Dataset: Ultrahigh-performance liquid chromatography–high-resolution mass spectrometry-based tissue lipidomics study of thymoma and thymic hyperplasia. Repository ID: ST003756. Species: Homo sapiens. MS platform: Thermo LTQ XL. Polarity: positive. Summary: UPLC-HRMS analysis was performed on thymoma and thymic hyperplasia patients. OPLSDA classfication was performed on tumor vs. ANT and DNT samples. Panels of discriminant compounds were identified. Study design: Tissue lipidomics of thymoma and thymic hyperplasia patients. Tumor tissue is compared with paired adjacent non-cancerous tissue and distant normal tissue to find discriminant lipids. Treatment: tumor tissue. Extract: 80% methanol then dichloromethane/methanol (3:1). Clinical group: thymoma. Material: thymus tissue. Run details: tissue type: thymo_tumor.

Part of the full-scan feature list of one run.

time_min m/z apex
3.29 115.123 1.2e4
3.31 167.013 1.3e5
3.33 121.122 9.5e4
3.38 130.159 2.8e4
3.38 113.107 2.1e4
3.40 612.162 1.2e4
3.43 132.102 1.1e5
3.43 836.545 1.1e5
3.47 118.086 1.1e5
3.49 184.170 2.0e4
3.50 142.026 3.2e4
3.63 238.144 5.1e4
3.73 171.149 7.1e4
3.91 103.131 3.6e4
3.91 436.341 2.7e4
3.91 812.542 2.1e4
3.91 886.558 1.8e4
3.93 556.530 1.1e5
3.94 367.336 4.6e4
3.94 457.436 2.2e4
3.94 838.559 1.3e4
4.00 330.337 1.8e4
4.01 118.086 1.0e5
4.08 184.074 1.1e5
4.08 828.553 3.0e4
4.08 452.384 1.4e4
4.12 138.055 7.7e4
4.12 358.368 3.3e4
4.15 924.559 2.7e4
4.20 132.102 1.1e5
4.24 878.568 3.7e4
4.24 512.486 1.5e4
4.24 512.522 1.5e4
4.25 894.601 7.8e4
4.25 888.573 1.3e4
4.27 384.356 1.9e4
4.29 462.146 8.7e4
4.30 386.353 3.8e4
4.32 826.594 1.8e4
4.34 702.505 1.4e4
4.39 431.411 2.3e4
4.39 384.336 1.8e4
4.40 429.393 1.2e4
4.42 900.558 3.8e4
4.42 814.558 2.3e4
4.44 116.143 4.4e4
4.52 778.539 1.2e5
4.52 516.425 4.7e4
4.52 544.456 1.8e4
4.54 118.086 1.1e5
4.61 428.364 2.0e4
4.62 876.559 2.5e4
4.62 443.395 1.5e4
4.64 132.102 9.8e4
4.64 384.333 1.6e4
4.64 812.541 1.6e4
4.64 198.099 1.3e4
4.66 880.583 3.3e4
4.66 864.588 2.6e4
4.66 384.337 1.8e4
4.72 138.055 8.5e4
4.74 508.471 1.5e4
4.79 847.602 1.4e4
4.84 814.559 4.5e4
4.84 412.378 2.2e4
4.85 728.522 3.4e4
4.85 812.522 2.2e4
4.89 840.574 2.2e4
4.89 830.606 2.1e4
4.90 764.542 1.8e4
4.90 852.549 1.4e4
4.92 831.603 1.5e4
4.92 594.484 1.4e4
4.92 427.389 1.2e4
4.94 762.506 2.0e4
4.95 820.582 1.5e4
4.97 100.064 6.1e4
4.97 100.175 2.8e4
5.00 767.686 3.4e4
5.00 675.675 2.9e4
5.02 726.530 5.2e4
5.03 445.367 6.8e4
5.03 1170.747 2.0e4
5.05 926.574 8.2e4
5.06 774.563 2.6e4
5.06 742.537 2.2e4
5.08 429.373 4.9e4
5.08 846.598 3.6e4
5.08 734.568 2.4e4
5.08 880.583 2.1e4
5.08 783.575 1.7e4
5.08 788.566 1.5e4
5.09 896.615 3.9e4
5.09 830.535 2.0e4
5.09 752.579 1.7e4
5.09 731.511 1.7e4
5.09 729.526 1.6e4
5.11 382.331 2.7e4
5.11 780.591 1.9e4
5.11 694.523 1.7e4
5.11 336.326 1.5e4
5.11 859.593 1.4e4
5.13 355.368 2.6e4
5.13 423.306 2.3e4
5.13 812.521 1.7e4
5.13 356.352 1.6e4
5.13 780.519 1.6e4
5.14 167.013 9.0e4
5.14 808.511 4.2e4
5.14 434.323 2.7e4
5.14 259.966 2.0e4
5.16 858.590 7.6e4
5.16 250.956 5.4e4
5.16 706.527 2.1e4
5.16 251.144 1.7e4
5.16 416.365 1.7e4
5.16 267.983 1.6e4
5.16 231.971 1.3e4
5.17 792.553 1.0e5
5.17 677.559 5.1e4
5.17 807.527 3.1e4
5.17 428.388 3.0e4
5.17 384.337 2.3e4
5.17 148.060 1.8e4
5.17 265.008 1.6e4
5.17 397.754 1.6e4
5.17 274.018 1.2e4
5.19 105.042 1.2e5
5.19 807.621 4.2e4
5.19 746.512 2.8e4
5.19 756.521 2.5e4
5.19 102.033 1.9e4
5.19 815.560 1.6e4
5.19 413.738 1.4e4
5.19 503.748 1.3e4
5.20 806.498 6.5e4
5.20 422.761 6.4e4
5.20 807.537 5.9e4
5.20 360.324 3.8e4
5.20 834.527 3.5e4
5.20 386.378 3.5e4
5.20 505.759 2.6e4
5.20 223.149 1.7e4
5.20 825.543 1.4e4
5.20 238.095 1.4e4
5.20 414.773 1.4e4
5.20 795.514 1.3e4
5.20 807.711 1.3e4
5.20 823.531 1.3e4
5.22 875.542 4.0e4
5.22 832.602 3.7e4
5.22 861.545 3.5e4
5.22 489.751 2.1e4
5.22 1194.822 2.0e4
5.22 922.535 1.9e4
5.22 283.019 1.5e4
5.22 807.728 1.5e4
5.22 806.309 1.5e4
5.22 812.543 1.4e4
5.22 806.296 1.4e4
5.22 1180.317 1.4e4
5.22 852.550 1.4e4
5.22 431.351 1.3e4
5.22 199.956 1.3e4
5.22 912.513 1.3e4
5.22 807.694 1.3e4
5.23 778.536 7.6e4
5.23 198.094 4.0e4
5.23 199.962 2.8e4
5.23 845.526 2.6e4
5.23 836.540 2.5e4
5.23 807.667 2.5e4
5.23 752.520 2.2e4
5.23 850.535 2.1e4
5.23 244.191 1.6e4
5.23 966.245 1.5e4
5.23 806.320 1.4e4
5.23 807.701 1.4e4
5.25 807.601 8.0e4
5.25 844.523 5.0e4
5.25 990.524 4.2e4
5.25 201.645 4.0e4
5.25 962.528 3.0e4
5.25 807.690 2.2e4
5.25 201.896 1.7e4
5.25 805.568 1.7e4
5.25 806.350 1.7e4
5.25 806.239 1.5e4
5.25 408.335 1.3e4
5.25 806.338 1.3e4
5.26 806.615 1.1e5
5.26 806.505 5.8e4
5.26 807.649 3.3e4
5.26 806.481 3.1e4
5.26 806.445 2.9e4
5.26 818.567 2.5e4
5.26 806.454 2.5e4
5.26 806.437 2.2e4
5.26 806.419 1.6e4
5.26 806.385 1.6e4
5.26 806.359 1.6e4
5.26 429.441 1.5e4
5.28 807.492 3.4e4
5.28 198.091 3.4e4
5.28 807.657 3.0e4
5.28 802.535 2.8e4
5.28 738.507 2.7e4
5.28 808.543 1.8e4
5.28 808.617 1.6e4
5.28 338.331 1.3e4
5.28 756.628 1.3e4
5.28 806.367 1.2e4
5.29 103.111 4.0e4
5.29 584.560 2.6e4
5.31 756.524 5.1e4
5.31 780.523 4.6e4
5.31 198.096 3.2e4
5.31 780.593 3.1e4
5.31 199.962 2.1e4
5.31 791.578 1.5e4
5.31 716.523 1.4e4
5.32 167.013 7.0e4
5.32 783.562 5.9e4
5.32 436.341 2.2e4
5.32 756.511 1.6e4
5.32 730.562 1.4e4
5.34 102.091 6.5e4
5.35 118.086 1.2e5
5.35 228.196 3.5e4
5.35 752.558 1.9e4
5.35 187.126 1.3e4
5.37 840.573 2.8e4
5.37 807.529 2.4e4
5.37 781.596 1.6e4
5.38 756.528 5.7e4
5.38 780.527 3.8e4
5.38 198.091 2.7e4
5.38 790.574 2.4e4
5.38 757.594 2.1e4
5.38 756.605 1.9e4
5.38 756.616 1.8e4
5.40 814.572 7.1e4
5.40 828.609 2.9e4
5.40 756.504 1.6e4
5.41 692.522 9.3e4
5.41 721.585 3.7e4
5.43 738.544 1.4e4
5.46 783.542 9.1e4
5.46 782.463 4.1e4
5.46 782.665 4.1e4
5.46 904.580 3.2e4
5.46 782.453 3.1e4
5.46 872.614 2.7e4
5.46 782.284 1.9e4
5.46 782.354 1.8e4
5.46 782.866 1.4e4
5.46 782.304 1.3e4
5.47 195.645 4.2e4
5.47 782.362 1.8e4
5.47 782.920 1.4e4
5.47 782.337 1.4e4
5.47 783.813 1.3e4
5.47 782.314 1.2e4
5.49 783.625 4.9e4
5.49 820.522 4.3e4
5.49 810.598 4.2e4
5.49 199.964 2.4e4
5.49 966.524 2.4e4
5.49 898.536 1.6e4
5.49 782.255 1.4e4
5.49 195.770 1.4e4
5.49 173.795 1.2e4
5.49 966.219 1.2e4
5.50 783.526 4.2e4
5.50 198.096 3.5e4
5.50 783.500 2.4e4
5.50 125.107 2.1e4
5.50 783.670 2.0e4
5.50 783.679 2.0e4
5.50 195.896 1.9e4
5.50 783.469 1.7e4
5.50 806.522 1.4e4
5.50 782.264 1.4e4
5.50 783.725 1.4e4
5.50 782.322 1.3e4
5.50 866.520 1.2e4
5.50 782.875 1.2e4
5.52 782.510 7.2e4
5.52 782.643 6.6e4
5.52 782.345 2.1e4
5.52 782.795 1.9e4
5.52 782.750 1.8e4
5.52 756.595 1.7e4
5.52 782.809 1.6e4
5.52 782.328 1.5e4
5.52 786.595 1.3e4
5.52 338.329 1.2e4
5.53 782.614 1.3e5
5.53 782.625 7.0e4
5.53 756.577 3.4e4
5.53 122.096 1.9e4
5.53 938.528 1.6e4
5.55 882.599 8.8e4
5.55 782.523 8.4e4
5.56 832.612 1.6e4
5.56 356.352 1.5e4
5.59 816.588 7.0e4
5.59 832.558 1.8e4
5.59 783.653 1.8e4
5.59 715.574 1.6e4
5.61 184.073 8.2e4
5.61 782.419 1.3e4
5.62 171.149 6.0e4
5.62 198.093 2.6e4
5.62 111.091 1.9e4
5.64 928.589 3.1e4
5.64 832.546 1.5e4
5.65 782.545 1.0e5
5.65 756.531 2.7e4
5.65 384.357 2.0e4
5.67 174.160 8.4e4
5.67 788.542 7.4e4
5.67 116.143 3.9e4
5.67 624.416 2.4e4
5.67 431.411 1.9e4
5.67 741.562 1.8e4
5.68 718.538 1.2e5
5.68 738.507 5.3e4
5.68 810.526 2.9e4
5.68 814.557 2.4e4
5.68 652.448 2.0e4
5.68 113.107 1.5e4
5.70 691.564 2.5e4
5.70 443.395 1.3e4
5.71 740.558 2.9e4
5.71 384.360 2.3e4
5.71 130.159 1.7e4
5.71 457.435 1.6e4
5.74 840.588 2.5e4
5.76 782.605 8.1e4
5.76 586.437 5.9e4
5.76 631.495 3.3e4
5.76 756.589 2.5e4
5.76 603.465 1.9e4
5.77 900.557 4.7e4
5.77 842.588 3.0e4
5.77 811.529 1.8e4
5.77 1192.802 1.4e4
5.77 835.529 1.3e4
5.79 782.676 1.8e4
5.80 760.512 5.7e4
5.80 840.572 2.0e4
5.80 904.594 1.6e4
5.80 332.331 1.3e4
5.82 836.540 1.3e4
5.83 806.526 9.1e4
5.83 544.456 2.4e4
5.83 384.336 2.0e4
5.86 714.506 2.2e4
5.86 338.331 2.2e4
5.86 806.413 2.0e4
5.86 806.335 1.8e4
5.86 202.148 1.7e4
5.86 766.542 1.4e4
5.86 822.522 1.4e4
5.88 806.513 8.2e4
5.88 806.643 7.3e4
5.88 199.961 2.6e4
5.88 805.571 1.8e4
5.88 806.882 1.2e4
5.88 806.222 1.2e4
5.89 844.523 3.6e4
5.89 820.582 2.6e4
5.89 806.256 1.4e4
5.89 806.324 1.3e4
5.89 201.770 1.2e4
5.91 828.549 1.2e5
5.91 201.645 4.2e4
5.91 198.092 3.9e4
5.91 201.896 2.3e4
5.91 806.283 1.4e4
5.91 806.297 1.3e4
5.91 806.855 1.3e4
5.91 808.906 1.3e4
5.92 807.665 2.2e4
5.92 429.435 1.9e4
5.92 842.605 1.7e4
5.92 922.536 1.4e4
5.94 806.650 8.9e4
5.94 806.489 8.0e4
5.94 806.462 3.7e4
5.94 806.440 2.9e4
5.94 199.964 2.8e4
5.94 791.543 2.8e4
5.94 821.586 1.5e4
5.94 806.903 1.4e4
5.94 890.519 1.3e4
5.94 422.761 1.3e4
5.95 806.514 6.2e4
5.95 786.528 5.4e4
